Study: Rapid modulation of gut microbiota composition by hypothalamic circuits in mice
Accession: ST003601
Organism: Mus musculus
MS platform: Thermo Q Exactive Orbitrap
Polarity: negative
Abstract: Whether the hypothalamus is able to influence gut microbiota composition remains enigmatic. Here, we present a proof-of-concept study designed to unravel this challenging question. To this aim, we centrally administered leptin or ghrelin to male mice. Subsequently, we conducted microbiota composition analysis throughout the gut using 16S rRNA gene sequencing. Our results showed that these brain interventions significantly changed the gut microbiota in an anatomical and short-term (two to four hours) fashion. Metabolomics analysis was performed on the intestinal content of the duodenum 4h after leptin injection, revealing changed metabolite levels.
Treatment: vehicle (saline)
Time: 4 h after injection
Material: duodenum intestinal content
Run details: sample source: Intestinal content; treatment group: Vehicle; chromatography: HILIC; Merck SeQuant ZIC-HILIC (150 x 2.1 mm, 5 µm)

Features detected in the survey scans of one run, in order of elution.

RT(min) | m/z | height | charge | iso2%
8.48 | 89.0222 | 6.3e4 | - | -
8.53 | 295.6090 | 7.9e5 | 2 | -
8.53 | 527.3190 | 7.0e5 | - | -
8.53 | 412.2202 | 6.5e5 | - | -
8.53 | 266.0878 | 5.8e5 | - | -
8.53 | 209.0672 | 4.8e5 | 1 | -
8.53 | 268.0824 | 4.8e5 | 1 | -
8.53 | 498.2912 | 4.7e5 | - | -
8.53 | 237.0255 | 4.7e5 | - | -
8.53 | 71.0139 | 4.6e5 | - | -
8.53 | 344.1828 | 4.3e5 | - | -
8.53 | 383.2301 | 4.2e5 | 1 | -
8.53 | 129.0206 | 4.0e5 | - | -
8.53 | 132.9931 | 4.0e5 | - | -
8.53 | 261.1240 | 4.0e5 | 1 | -
8.53 | 99.0096 | 3.6e5 | - | -
8.53 | 362.1754 | 3.4e5 | - | -
8.53 | 119.0362 | 3.4e5 | - | -
8.53 | 486.2923 | 3.1e5 | - | -
8.53 | 372.2143 | 2.9e5 | - | -
8.53 | 137.1056 | 2.9e5 | - | -
8.53 | 456.2822 | 2.4e5 | - | -
8.53 | 656.3991 | 2.4e5 | - | -
8.53 | 182.9825 | 2.3e5 | - | -
8.53 | 475.2196 | 2.3e5 | - | -
8.53 | 405.2144 | 2.2e5 | - | -
8.53 | 500.3086 | 2.2e5 | - | -
8.53 | 592.2254 | 2.1e5 | - | -
8.53 | 220.0829 | 2.0e5 | - | -
8.53 | 101.0254 | 1.9e5 | - | -
8.53 | 461.2405 | 1.7e5 | - | -
8.53 | 567.3514 | 1.6e5 | - | -
8.53 | 255.0721 | 1.5e5 | - | -
8.53 | 111.0101 | 1.4e5 | - | -
8.53 | 403.2018 | 1.2e5 | - | -
8.53 | 544.3340 | 1.1e5 | - | -
8.53 | 358.1786 | 1.1e5 | - | -
8.53 | 120.0138 | 1.0e5 | - | -
8.53 | 542.3184 | 9.5e4 | - | -
8.53 | 406.1983 | 9.2e4 | - | -
8.53 | 330.1493 | 7.8e4 | - | -
8.53 | 159.0673 | 7.3e4 | - | -
8.53 | 132.0137 | 6.5e4 | - | -
8.53 | 392.1824 | 6.4e4 | - | -
8.53 | 137.0255 | 5.1e4 | - | -
8.53 | 109.0419 | 4.6e4 | - | -
8.53 | 90.9842 | 3.5e4 | - | -
8.58 | 322.1540 | 7.1e5 | - | -
8.58 | 140.9873 | 7.1e5 | - | -
8.58 | 145.0154 | 7.0e5 | - | -
8.58 | 407.2064 | 7.0e5 | - | -
8.58 | 135.0309 | 6.1e5 | - | -
8.58 | 415.2564 | 5.8e5 | 1 | -
8.58 | 154.9997 | 5.0e5 | - | -
8.58 | 152.9874 | 4.1e5 | - | -
8.58 | 149.0465 | 4.1e5 | - | -
8.58 | 147.0310 | 4.0e5 | - | -
8.58 | 242.0520 | 3.7e5 | - | -
8.58 | 135.0197 | 3.7e5 | - | -
8.58 | 451.2327 | 3.2e5 | - | -
8.58 | 512.2680 | 3.0e5 | 1 | -
8.58 | 211.0288 | 3.0e5 | - | -
8.58 | 272.0620 | 2.6e5 | - | -
8.58 | 429.2356 | 2.4e5 | - | -
8.58 | 227.1406 | 2.3e5 | - | -
8.58 | 454.2668 | 1.9e5 | - | -
8.58 | 112.0529 | 1.8e5 | - | -
8.58 | 197.0131 | 1.8e5 | - | -
8.58 | 191.0204 | 1.7e5 | - | -
8.58 | 182.9968 | 1.5e5 | - | -
8.58 | 276.0174 | 1.5e5 | - | -
8.58 | 130.9312 | 1.5e5 | - | -
8.58 | 236.0051 | 1.4e5 | - | -
8.58 | 457.2662 | 1.3e5 | - | -
8.58 | 497.0752 | 1.0e5 | - | -
8.58 | 144.9930 | 9.6e4 | - | -
8.58 | 205.0359 | 7.0e4 | - | -
8.58 | 285.0828 | 6.7e4 | - | -
8.58 | 82.9466 | 6.4e4 | - | -
8.58 | 287.0077 | 6.0e4 | - | -
8.58 | 518.2642 | 5.2e4 | - | -
8.58 | 137.0368 | 5.0e4 | - | -
8.58 | 116.9085 | 4.6e4 | - | -
8.58 | 128.9609 | 4.2e4 | - | -
8.58 | 156.0062 | 4.0e4 | - | -
8.58 | 140.0365 | 3.7e4 | - | -
8.58 | 423.2751 | 3.0e4 | - | -
8.64 | 86.0000 | 4.8e5 | - | -
8.64 | 400.1646 | 4.4e5 | - | -
8.64 | 233.0967 | 3.1e5 | - | -
8.64 | 442.2670 | 2.6e5 | 1 | -
8.64 | 190.9293 | 2.4e5 | - | -
8.64 | 166.9947 | 2.0e5 | - | -
8.64 | 135.9721 | 1.7e5 | - | -
8.64 | 83.0256 | 1.6e5 | - | -
8.64 | 232.9316 | 1.2e5 | - | -
8.64 | 187.9425 | 1.2e5 | - | -
8.64 | 528.3035 | 8.7e4 | - | -
8.64 | 96.0099 | 7.6e4 | - | -
8.64 | 193.0362 | 7.4e4 | - | -
8.64 | 229.9374 | 7.0e4 | - | -
8.64 | 528.2375 | 6.5e4 | - | -
8.64 | 118.9054 | 6.0e4 | - | -
8.64 | 171.0785 | 5.3e4 | - | -
8.64 | 136.0528 | 4.9e4 | - | -
8.64 | 122.0260 | 4.7e4 | - | -
8.64 | 189.0414 | 3.6e4 | - | -
8.69 | 68.9958 | 5.6e5 | - | -
8.69 | 296.6170 | 3.0e5 | - | -
8.69 | 464.2368 | 2.8e5 | - | -
8.69 | 391.1991 | 2.6e5 | - | -
8.69 | 293.1505 | 2.6e5 | - | -
8.69 | 443.2512 | 2.6e5 | - | -
8.69 | 80.9656 | 1.9e5 | - | -
8.69 | 239.0984 | 1.7e5 | - | -
8.69 | 605.3298 | 1.7e5 | - | -
8.69 | 513.3037 | 1.6e5 | - | -
8.69 | 133.0197 | 1.5e5 | - | -
8.69 | 447.2268 | 9.9e4 | - | -
8.69 | 502.2670 | 8.4e4 | - | -
8.74 | 352.1646 | 6.6e5 | - | -
8.74 | 343.1988 | 6.2e5 | - | -
8.74 | 237.1014 | 5.2e5 | - | -
8.74 | 578.2465 | 3.7e5 | - | -
8.74 | 90.9815 | 2.8e5 | - | -
8.74 | 368.1772 | 2.7e5 | - | -
8.74 | 354.1614 | 1.9e5 | - | -
8.74 | 298.1771 | 1.2e5 | - | -
8.74 | 615.3362 | 7.8e4 | - | -
8.74 | 117.0570 | 6.2e4 | - | -
8.80 | 168.0194 | 7.4e5 | - | -
8.80 | 440.2512 | 3.0e5 | - | -
8.80 | 496.2732 | 2.9e5 | 1 | -
8.80 | 124.0164 | 2.5e5 | - | -
8.80 | 413.2405 | 2.0e5 | - | -
8.85 | 271.0853 | 6.2e5 | - | -
8.85 | 393.1909 | 6.1e5 | 1 | 28
8.85 | 425.1630 | 3.4e5 | - | -
8.85 | 602.3016 | 3.3e5 | - | -
8.85 | 429.2357 | 3.1e5 | 1 | -
8.85 | 472.2777 | 2.3e5 | - | -
8.85 | 340.1105 | 1.8e5 | - | -
8.85 | 184.9935 | 1.1e5 | - | -
8.85 | 469.1895 | 8.7e4 | - | -
8.85 | 585.3258 | 6.7e4 | - | -
8.85 | 328.1878 | 6.7e4 | - | -
8.91 | 227.0777 | 8.6e5 | - | -
8.91 | 70.9461 | 8.5e5 | - | -
8.91 | 423.2016 | 7.0e5 | 1 | 37
8.91 | 244.0673 | 5.6e5 | - | -
8.91 | 211.0021 | 4.4e5 | - | -
8.91 | 192.0345 | 3.6e5 | - | -
8.91 | 350.1725 | 3.5e5 | - | -
8.91 | 389.1866 | 3.1e5 | - | -
8.91 | 221.9033 | 3.1e5 | - | -
8.91 | 245.0069 | 2.4e5 | - | -
8.91 | 508.2535 | 2.1e5 | - | -
8.91 | 304.1336 | 1.8e5 | - | -
8.91 | 228.0106 | 1.6e5 | - | -
8.91 | 212.9991 | 1.6e5 | - | -
8.91 | 174.0466 | 1.6e5 | - | -
8.91 | 445.2302 | 1.5e5 | - | -
8.91 | 230.9985 | 1.5e5 | - | -
8.91 | 180.0344 | 1.0e5 | - | -
8.91 | 162.8328 | 9.7e4 | - | -
8.91 | 247.0040 | 9.5e4 | - | -
8.91 | 440.2174 | 7.9e4 | - | -
8.91 | 183.0052 | 7.0e4 | - | -
8.91 | 126.0210 | 5.6e4 | - | -
8.96 | 308.1382 | 6.1e5 | - | -
8.96 | 91.0274 | 3.2e5 | - | -
8.96 | 245.9843 | 2.2e5 | - | -
8.96 | 169.0516 | 1.5e5 | - | -
8.96 | 273.0201 | 1.2e5 | - | -
8.96 | 296.9812 | 9.0e4 | - | -
8.96 | 399.2249 | 7.8e4 | - | -
8.96 | 465.2123 | 6.6e4 | - | -
8.96 | 461.2064 | 6.3e4 | - | -
8.96 | 516.3034 | 6.0e4 | - | -
8.96 | 204.0306 | 5.7e4 | - | -
9.01 | 431.2514 | 4.5e5 | 1 | -
9.01 | 467.2276 | 4.4e5 | - | -
9.01 | 428.2516 | 2.7e5 | - | -
9.01 | 289.0693 | 2.7e5 | - | -
9.01 | 473.2612 | 1.9e5 | - | -
9.01 | 464.2280 | 1.5e5 | 1 | -
9.01 | 469.2249 | 1.4e5 | - | -
9.01 | 285.0615 | 1.4e5 | - | -
9.01 | 375.1711 | 1.3e5 | - | -
9.01 | 134.0008 | 6.6e4 | - | -
9.01 | 369.2146 | 5.0e4 | - | -
9.01 | 190.0552 | 3.4e4 | - | -
9.07 | 348.1601 | 6.3e5 | - | -
9.07 | 301.0959 | 5.8e5 | - | -
9.07 | 272.1613 | 5.6e5 | 1 | -
9.07 | 68.9958 | 4.3e5 | - | -
9.07 | 384.1368 | 4.3e5 | - | -
9.07 | 316.1878 | 4.2e5 | - | -
9.07 | 352.1646 | 3.9e5 | 1 | -
9.07 | 480.3056 | 3.5e5 | - | -
